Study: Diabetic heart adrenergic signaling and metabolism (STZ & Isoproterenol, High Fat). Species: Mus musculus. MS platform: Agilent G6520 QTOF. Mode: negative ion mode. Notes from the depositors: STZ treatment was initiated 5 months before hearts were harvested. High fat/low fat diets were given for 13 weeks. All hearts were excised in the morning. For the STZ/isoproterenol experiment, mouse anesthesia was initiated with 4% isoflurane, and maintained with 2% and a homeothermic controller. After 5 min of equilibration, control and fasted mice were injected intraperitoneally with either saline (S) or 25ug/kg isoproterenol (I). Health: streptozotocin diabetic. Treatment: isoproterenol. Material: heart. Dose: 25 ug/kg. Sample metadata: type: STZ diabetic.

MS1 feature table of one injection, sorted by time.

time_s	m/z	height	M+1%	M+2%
1440	346.042	1.9e3	-	-
1440	357.073	1.2e3	-	-
1440	398.845	1.0e3	-	-
1441	306.063	3.7e3	-	-
1441	372.956	3.5e3	-	-
1441	194.901	2.7e3	-	-
1441	474.823	1.7e3	39	30
1441	534.787	1.2e3	-	-
1441	581.948	9.6e2	-	-
1441	483.960	9.6e2	-	-
1441	350.846	9.3e2	-	-
1441	450.935	9.3e2	-	-
1442	262.992	3.3e3	-	-
1442	335.887	1.5e3	-	-
1442	485.956	1.1e3	-	-
1443	396.848	3.4e3	39	-
1444	314.891	1.0e3	-	-
1444	280.223	8.9e2	-	-
1446	120.031	9.0e2	-	-
1448	313.892	8.0e2	-	-
1449	116.952	1.9e3	-	-
1449	344.994	1.7e3	-	-
1449	122.961	1.6e3	-	-
1449	360.955	9.1e2	-	-
1450	440.855	1.1e3	-	-
1456	366.873	1.1e3	-	-
1457	330.900	1.1e3	-	-
1458	287.899	1.3e3	-	-
1460	314.888	1.0e3	-	-
1461	194.905	2.0e3	-	-
1461	337.883	1.5e3	-	-
1461	1112.949	1.2e3	-	-
1465	314.893	1.1e3	-	-
1466	260.906	1.1e3	-	-
1474	194.895	2.3e3	-	-
1474	347.033	1.1e3	-	-
1479	261.500	9.9e2	-	-
1479	643.993	9.5e2	38	-
1479	330.904	8.5e2	-	-
1480	523.014	1.9e3	-	-
